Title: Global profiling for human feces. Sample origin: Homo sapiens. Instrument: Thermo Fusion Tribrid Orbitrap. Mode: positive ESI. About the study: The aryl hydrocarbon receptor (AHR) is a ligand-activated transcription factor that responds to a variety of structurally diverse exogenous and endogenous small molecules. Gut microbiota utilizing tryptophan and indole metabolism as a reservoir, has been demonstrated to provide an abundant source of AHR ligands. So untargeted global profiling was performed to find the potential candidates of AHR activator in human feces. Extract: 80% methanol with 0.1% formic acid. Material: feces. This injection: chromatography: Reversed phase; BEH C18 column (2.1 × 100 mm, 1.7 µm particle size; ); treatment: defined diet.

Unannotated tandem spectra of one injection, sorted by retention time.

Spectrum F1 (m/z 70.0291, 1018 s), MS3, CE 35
[64.5602 = 1.00, 61.1604 = 1.00, 62.9170 = 0.99, 53.9697 = 0.98, 60.8688 = 0.89, 53.1433 = 0.86, 59.1171 = 0.85, 50.9807 = 0.85, 52.0727 = 0.83, 58.2168 = 0.82, 62.9424 = 0.81]

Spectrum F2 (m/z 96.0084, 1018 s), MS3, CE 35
[53.7562 = 1.00, 59.4052 = 0.97, 79.5071 = 0.97, 76.6539 = 0.94, 52.6410 = 0.94, 70.0907 = 0.94, 68.9152 = 0.89, 85.3654 = 0.88, 80.9820 = 0.87, 55.1483 = 0.86, 63.2705 = 0.85, 67.2521 = 0.84, 82.9252 = 0.82, 68.0135 = 0.82]

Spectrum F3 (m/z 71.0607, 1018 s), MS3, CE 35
[71.0610 = 1.00, 56.0372 = 0.35, 58.3858 = 0.26]

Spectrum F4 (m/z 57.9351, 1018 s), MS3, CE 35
[57.9349 = 1.00, 57.4437 = 0.72]

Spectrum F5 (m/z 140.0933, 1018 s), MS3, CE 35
[71.0607 = 1.00, 77.1809 = 0.70, 104.7140 = 0.66]

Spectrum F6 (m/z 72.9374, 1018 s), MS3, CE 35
[67.8382 = 1.00]

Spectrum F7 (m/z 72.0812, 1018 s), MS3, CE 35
[56.4315 = 1.00, 70.3482 = 0.88, 56.4228 = 0.87, 51.9333 = 0.86, 66.8701 = 0.80, 50.1113 = 0.76, 54.6635 = 0.74, 54.4119 = 0.73, 64.0231 = 0.73, 64.8281 = 0.72, 62.3654 = 0.71, 64.3198 = 0.71, 61.7293 = 0.69, 51.2640 = 0.69]

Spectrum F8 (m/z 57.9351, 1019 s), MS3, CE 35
[53.7843 = 1.00, 51.3902 = 0.90, 56.0174 = 0.81, 50.6373 = 0.77, 52.8629 = 0.75, 51.2299 = 0.73]

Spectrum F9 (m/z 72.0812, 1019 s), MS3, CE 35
[57.3889 = 1.00, 62.8454 = 0.94, 51.8578 = 0.85, 54.4795 = 0.84, 51.3372 = 0.83, 61.5038 = 0.77, 50.8968 = 0.76, 55.0253 = 0.76, 53.8528 = 0.75, 58.2269 = 0.70, 67.6431 = 0.70, 52.4743 = 0.69, 53.2678 = 0.69, 62.0710 = 0.68]

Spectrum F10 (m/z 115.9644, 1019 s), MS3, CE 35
[78.1801 = 1.00, 101.6360 = 0.92, 91.0597 = 0.92, 86.9025 = 0.88, 74.3333 = 0.87, 54.7580 = 0.87, 57.5777 = 0.83, 66.5805 = 0.83, 59.1864 = 0.81, 57.4351 = 0.81, 58.7437 = 0.79, 78.7717 = 0.79, 98.4360 = 0.78, 68.8859 = 0.77]

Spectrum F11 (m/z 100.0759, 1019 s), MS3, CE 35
[100.0759 = 1.00, 56.0497 = 0.33]

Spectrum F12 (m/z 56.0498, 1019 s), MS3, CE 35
[56.0500 = 1.00, 51.8275 = 0.63, 52.8876 = 0.61]

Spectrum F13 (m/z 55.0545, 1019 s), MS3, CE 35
[54.7542 = 1.00, 55.5299 = 0.91]

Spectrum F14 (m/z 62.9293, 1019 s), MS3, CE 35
[62.9292 = 1.00, 51.7888 = 0.36, 57.1924 = 0.34, 56.1933 = 0.32, 57.8390 = 0.31]

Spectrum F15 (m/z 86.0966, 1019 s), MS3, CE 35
[86.0970 = 1.00]

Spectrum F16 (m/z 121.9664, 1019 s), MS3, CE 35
[62.9298 = 1.00, 51.9382 = 0.61, 67.1017 = 0.57]

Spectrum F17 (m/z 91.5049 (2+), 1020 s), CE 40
[59.9306 = 1.00, 178.2801 = 0.63, 117.9598 = 0.51, 89.0022 = 0.48, 175.8320 = 0.36, 118.9670 = 0.33, 104.0273 = 0.31, 94.0579 = 0.31, 55.5995 = 0.31, 51.1984 = 0.30, 98.5452 = 0.30, 94.2715 = 0.27]

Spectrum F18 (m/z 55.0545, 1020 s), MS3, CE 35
[52.6457 = 1.00, 51.2523 = 0.99, 50.1244 = 0.90, 53.0918 = 0.81]

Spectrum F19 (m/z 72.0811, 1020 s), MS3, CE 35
[72.0812 = 1.00, 57.0576 = 0.58, 55.0546 = 0.50, 68.7555 = 0.29]

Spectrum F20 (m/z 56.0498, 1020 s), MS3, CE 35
[56.0498 = 1.00, 54.4973 = 0.78]

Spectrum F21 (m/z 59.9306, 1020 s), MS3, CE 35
[60.0278 = 1.00]

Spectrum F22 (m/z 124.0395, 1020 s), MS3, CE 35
[124.0394 = 1.00, 80.0501 = 0.34, 78.0340 = 0.29, 83.0607 = 0.16, 73.4796 = 0.11, 76.5852 = 0.11, 66.0343 = 0.11, 52.5383 = 0.10, 76.5956 = 0.09]

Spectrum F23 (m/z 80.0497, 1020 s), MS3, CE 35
[80.0496 = 1.00, 53.0389 = 0.14]

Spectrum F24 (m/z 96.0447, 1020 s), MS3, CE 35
[96.0444 = 1.00, 78.0341 = 0.15]

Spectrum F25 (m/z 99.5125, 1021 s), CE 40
[54.6359 = 1.00, 73.8596 = 0.93]

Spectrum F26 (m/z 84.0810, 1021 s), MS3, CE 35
[84.0810 = 1.00, 56.0497 = 0.60, 55.0545 = 0.10, 82.0660 = 0.05, 67.0548 = 0.05]

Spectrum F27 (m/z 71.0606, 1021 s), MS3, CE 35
[71.0607 = 1.00, 56.0373 = 0.41, 55.0297 = 0.39]

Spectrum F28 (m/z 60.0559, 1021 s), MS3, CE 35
[50.8204 = 1.00, 55.9132 = 0.87, 54.1493 = 0.86, 53.0200 = 0.82, 57.2586 = 0.82]

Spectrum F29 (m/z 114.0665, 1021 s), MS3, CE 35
[71.6996 = 1.00, 99.1653 = 0.96, 92.5787 = 0.96, 67.9099 = 0.92, 63.7518 = 0.92, 54.4092 = 0.91, 54.2138 = 0.88, 78.5516 = 0.88, 72.1652 = 0.86, 60.7337 = 0.85, 84.6405 = 0.83, 58.7726 = 0.83, 83.4622 = 0.83, 76.7238 = 0.79]

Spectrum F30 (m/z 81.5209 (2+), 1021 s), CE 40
[56.9651 = 1.00, 58.5049 = 0.37, 67.5102 = 0.25, 79.0545 = 0.15, 54.0340 = 0.13, 53.0389 = 0.12, 148.1766 = 0.09, 61.1669 = 0.06, 77.4441 = 0.06, 59.0038 = 0.06, 94.2405 = 0.05]

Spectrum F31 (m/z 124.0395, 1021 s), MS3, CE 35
[124.0400 = 1.00, 80.0500 = 0.44, 78.0346 = 0.28, 83.0600 = 0.12, 79.3676 = 0.10, 109.7411 = 0.10, 53.8941 = 0.09]

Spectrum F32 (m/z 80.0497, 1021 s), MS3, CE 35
[80.0498 = 1.00, 53.0390 = 0.18, 61.5869 = 0.04]

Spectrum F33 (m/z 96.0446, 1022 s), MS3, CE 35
[96.0448 = 1.00, 78.0340 = 0.17, 68.0497 = 0.10, 59.8833 = 0.09, 55.2239 = 0.08, 89.9161 = 0.07]

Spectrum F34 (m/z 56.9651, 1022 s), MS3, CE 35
[56.9651 = 1.00]

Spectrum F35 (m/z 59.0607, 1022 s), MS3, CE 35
[51.8058 = 1.00]

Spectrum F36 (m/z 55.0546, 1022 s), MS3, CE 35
[51.5719 = 1.00, 51.6983 = 0.87, 50.9091 = 0.75]

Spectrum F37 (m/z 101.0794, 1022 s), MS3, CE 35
[79.6249 = 1.00, 57.4019 = 0.82]

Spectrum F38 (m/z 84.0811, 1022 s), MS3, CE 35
[84.0811 = 1.00, 56.0497 = 0.55, 55.0547 = 0.09, 82.0661 = 0.05, 67.0547 = 0.04]

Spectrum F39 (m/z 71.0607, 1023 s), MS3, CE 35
[71.0607 = 1.00, 56.0371 = 0.38, 55.0292 = 0.30]

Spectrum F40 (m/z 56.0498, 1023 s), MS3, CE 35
[53.3853 = 1.00, 53.9735 = 0.89, 51.5909 = 0.89, 51.6949 = 0.86, 51.3375 = 0.76]

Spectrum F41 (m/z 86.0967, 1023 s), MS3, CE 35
[72.7545 = 1.00, 84.3018 = 0.92, 71.7889 = 0.91, 61.6759 = 0.91, 80.2203 = 0.90, 64.7229 = 0.88, 78.4097 = 0.87, 59.9681 = 0.86, 71.8872 = 0.83, 80.7392 = 0.83, 58.6029 = 0.83, 80.0247 = 0.82, 70.8838 = 0.82, 83.7838 = 0.81]

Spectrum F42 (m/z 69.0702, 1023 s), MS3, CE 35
[65.2024 = 1.00, 53.3969 = 0.98, 62.2838 = 0.98, 66.6792 = 0.93, 56.9153 = 0.90, 62.7459 = 0.86, 60.7637 = 0.80, 51.0490 = 0.76, 53.2260 = 0.76, 59.5537 = 0.75, 62.1763 = 0.73]

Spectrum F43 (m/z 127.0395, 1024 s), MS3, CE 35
[127.0383 = 1.00, 100.4534 = 0.33, 102.8455 = 0.32, 61.8479 = 0.29, 54.0670 = 0.27, 72.6660 = 0.26, 76.2156 = 0.26]

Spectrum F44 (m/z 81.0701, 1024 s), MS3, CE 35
[56.9170 = 1.00, 79.0548 = 0.92]

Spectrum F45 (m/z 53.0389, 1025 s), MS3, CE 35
[50.4034 = 1.00]

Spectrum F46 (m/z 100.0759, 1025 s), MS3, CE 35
[100.0754 = 1.00, 56.0498 = 0.43]

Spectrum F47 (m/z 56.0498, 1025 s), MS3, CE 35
[56.0499 = 1.00]

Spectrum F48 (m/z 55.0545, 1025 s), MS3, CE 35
[50.5748 = 1.00, 50.5317 = 0.81, 51.0738 = 0.77, 52.0293 = 0.69, 51.7770 = 0.68]

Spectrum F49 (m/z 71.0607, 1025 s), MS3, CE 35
[71.0608 = 1.00, 55.0294 = 0.44, 56.0373 = 0.38, 59.9222 = 0.32]

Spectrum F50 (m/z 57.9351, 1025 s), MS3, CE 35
[57.9350 = 1.00, 57.2602 = 0.76]

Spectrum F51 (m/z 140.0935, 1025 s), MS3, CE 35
[119.2449 = 1.00, 85.0874 = 0.99, 57.4428 = 0.99, 60.0743 = 0.97, 85.1326 = 0.92, 63.7333 = 0.85]

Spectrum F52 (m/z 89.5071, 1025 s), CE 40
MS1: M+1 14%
[72.9374 = 1.00, 71.9406 = 0.68, 72.0813 = 0.46, 76.0415 = 0.31]

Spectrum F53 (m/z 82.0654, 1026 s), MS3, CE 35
[55.0546 = 1.00, 52.8503 = 0.73, 50.9061 = 0.71]

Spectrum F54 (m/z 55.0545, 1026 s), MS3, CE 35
[50.8752 = 1.00, 50.1214 = 0.92, 50.4346 = 0.92, 53.2152 = 0.84, 52.1158 = 0.82]

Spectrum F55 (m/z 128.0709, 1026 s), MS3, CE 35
[59.9984 = 1.00, 89.4169 = 0.97, 88.2589 = 0.94, 95.0263 = 0.92]

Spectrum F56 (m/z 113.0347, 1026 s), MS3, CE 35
[55.2561 = 1.00, 85.5632 = 0.86, 92.7147 = 0.86, 74.9704 = 0.82, 107.2318 = 0.79, 83.1013 = 0.75, 55.2139 = 0.75, 82.3106 = 0.75, 104.2691 = 0.74, 50.6775 = 0.73, 103.8228 = 0.73, 71.6209 = 0.71, 81.5937 = 0.71, 86.0486 = 0.70]

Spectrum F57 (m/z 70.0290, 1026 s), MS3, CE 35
[52.3903 = 1.00, 64.2680 = 0.98, 64.5922 = 0.98, 64.7221 = 0.97, 63.5806 = 0.96, 62.1445 = 0.95, 55.3037 = 0.94, 60.4080 = 0.91, 63.3887 = 0.91, 57.7815 = 0.90, 66.3470 = 0.90, 56.8399 = 0.90, 68.4554 = 0.90, 53.5080 = 0.88]

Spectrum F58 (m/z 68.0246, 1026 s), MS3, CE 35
[58.1861 = 1.00]

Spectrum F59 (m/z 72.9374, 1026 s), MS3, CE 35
[55.3283 = 1.00]

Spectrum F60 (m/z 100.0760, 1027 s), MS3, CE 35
[100.0759 = 1.00, 56.0498 = 0.34, 75.9790 = 0.20]

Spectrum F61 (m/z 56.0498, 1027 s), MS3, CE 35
[50.9792 = 1.00, 51.5232 = 0.98, 50.6307 = 0.92]

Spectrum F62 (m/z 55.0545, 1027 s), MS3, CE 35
[50.7350 = 1.00]

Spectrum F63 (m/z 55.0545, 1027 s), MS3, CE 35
[50.3451 = 1.00, 50.2005 = 0.91, 50.3820 = 0.87, 51.8612 = 0.86, 50.5082 = 0.83, 51.6375 = 0.78]

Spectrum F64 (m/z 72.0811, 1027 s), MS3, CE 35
[72.0811 = 1.00, 55.0548 = 0.33, 57.0578 = 0.31]

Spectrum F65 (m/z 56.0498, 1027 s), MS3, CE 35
[56.0498 = 1.00, 53.9957 = 0.96, 52.5570 = 0.96, 52.3130 = 0.75]

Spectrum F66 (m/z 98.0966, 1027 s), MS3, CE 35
[98.0968 = 1.00, 70.0652 = 0.58, 50.8298 = 0.39]

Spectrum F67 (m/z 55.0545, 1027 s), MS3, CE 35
[53.2458 = 1.00, 53.3683 = 0.90, 51.0239 = 0.86]

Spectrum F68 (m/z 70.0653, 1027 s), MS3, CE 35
[65.5972 = 1.00, 57.1097 = 0.99, 52.5934 = 0.91, 56.1686 = 0.88, 63.1825 = 0.86, 51.2176 = 0.85, 56.4186 = 0.78, 67.5597 = 0.77, 50.2557 = 0.77, 58.8302 = 0.77, 52.0357 = 0.73, 54.3715 = 0.72, 55.4990 = 0.71]

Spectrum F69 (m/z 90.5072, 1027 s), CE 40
[57.9351 = 1.00, 72.0811 = 0.52, 56.9650 = 0.20, 74.9376 = 0.12]

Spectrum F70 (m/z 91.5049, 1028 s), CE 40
[59.9305 = 1.00, 56.7955 = 0.21]

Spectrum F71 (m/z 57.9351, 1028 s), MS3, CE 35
[53.0792 = 1.00, 52.5709 = 1.00, 51.4018 = 0.84, 50.5415 = 0.80, 51.3824 = 0.73, 54.3540 = 0.71, 54.5432 = 0.67, 51.2585 = 0.67]

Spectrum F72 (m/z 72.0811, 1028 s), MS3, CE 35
[54.6965 = 1.00, 52.1426 = 0.93, 53.2192 = 0.93, 57.8973 = 0.92, 57.1556 = 0.89, 50.3102 = 0.85, 51.6520 = 0.78, 56.7676 = 0.75, 53.3260 = 0.74, 53.2659 = 0.73, 60.3578 = 0.70, 53.1260 = 0.65]

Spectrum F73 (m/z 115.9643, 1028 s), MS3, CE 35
[62.9435 = 1.00, 82.7358 = 0.99, 83.3987 = 0.93]

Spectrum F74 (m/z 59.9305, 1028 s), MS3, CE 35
[51.8283 = 1.00, 55.0689 = 0.99, 55.2806 = 0.84, 55.0609 = 0.82]

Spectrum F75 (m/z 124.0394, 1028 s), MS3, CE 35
[124.0398 = 1.00, 80.0499 = 0.47, 78.0342 = 0.28, 96.0436 = 0.12, 79.5275 = 0.10]

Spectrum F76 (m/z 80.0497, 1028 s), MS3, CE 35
[80.0497 = 1.00, 53.0390 = 0.18]

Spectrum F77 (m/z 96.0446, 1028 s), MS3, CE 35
[96.0446 = 1.00, 78.0339 = 0.18, 68.0503 = 0.11, 55.3577 = 0.09, 53.8002 = 0.08]

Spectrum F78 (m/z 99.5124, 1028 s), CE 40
[57.0452 = 1.00, 88.0941 = 0.76]

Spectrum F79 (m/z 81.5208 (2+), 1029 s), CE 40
[56.9651 = 1.00, 58.5049 = 0.42, 67.5102 = 0.17, 79.0545 = 0.13, 53.0390 = 0.12, 74.3227 = 0.06, 83.9938 = 0.06, 50.3148 = 0.06]

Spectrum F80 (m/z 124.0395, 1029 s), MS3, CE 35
[124.0396 = 1.00, 80.0498 = 0.48, 78.0340 = 0.22, 96.0446 = 0.20, 83.0607 = 0.15, 106.3456 = 0.10, 90.7230 = 0.09]

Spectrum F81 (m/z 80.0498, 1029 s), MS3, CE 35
[80.0497 = 1.00, 53.0388 = 0.17, 53.2103 = 0.04]

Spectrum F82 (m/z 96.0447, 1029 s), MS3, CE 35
[96.0446 = 1.00, 78.0339 = 0.24, 68.0498 = 0.12, 54.2985 = 0.08, 66.7020 = 0.08]

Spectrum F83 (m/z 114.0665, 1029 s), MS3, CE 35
[57.7218 = 1.00, 70.7162 = 0.93]

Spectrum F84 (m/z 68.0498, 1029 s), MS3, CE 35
[57.3687 = 1.00, 60.9088 = 0.72, 51.5573 = 0.69, 62.3018 = 0.66, 64.3942 = 0.63, 51.6255 = 0.58, 52.0315 = 0.54, 58.3007 = 0.54]

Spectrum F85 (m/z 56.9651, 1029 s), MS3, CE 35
[56.9654 = 1.00, 50.9960 = 0.45, 53.8929 = 0.44]

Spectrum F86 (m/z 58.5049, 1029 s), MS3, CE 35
[53.8495 = 1.00, 55.7850 = 0.97, 55.9172 = 0.96, 55.8433 = 0.89]

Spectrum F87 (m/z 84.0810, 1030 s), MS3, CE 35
[84.0810 = 1.00, 56.0496 = 0.57, 55.0544 = 0.09, 74.1949 = 0.04]

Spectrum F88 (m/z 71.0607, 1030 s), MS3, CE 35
[71.0607 = 1.00, 55.0294 = 0.53]

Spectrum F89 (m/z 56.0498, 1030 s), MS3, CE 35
[52.7704 = 1.00, 53.9586 = 0.97, 54.2708 = 0.95]

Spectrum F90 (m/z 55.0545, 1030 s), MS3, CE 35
[50.1849 = 1.00]

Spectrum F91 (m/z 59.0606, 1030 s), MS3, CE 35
[55.2785 = 1.00, 56.9865 = 0.93, 51.5109 = 0.91, 51.6560 = 0.91, 55.6603 = 0.82, 51.1297 = 0.80]
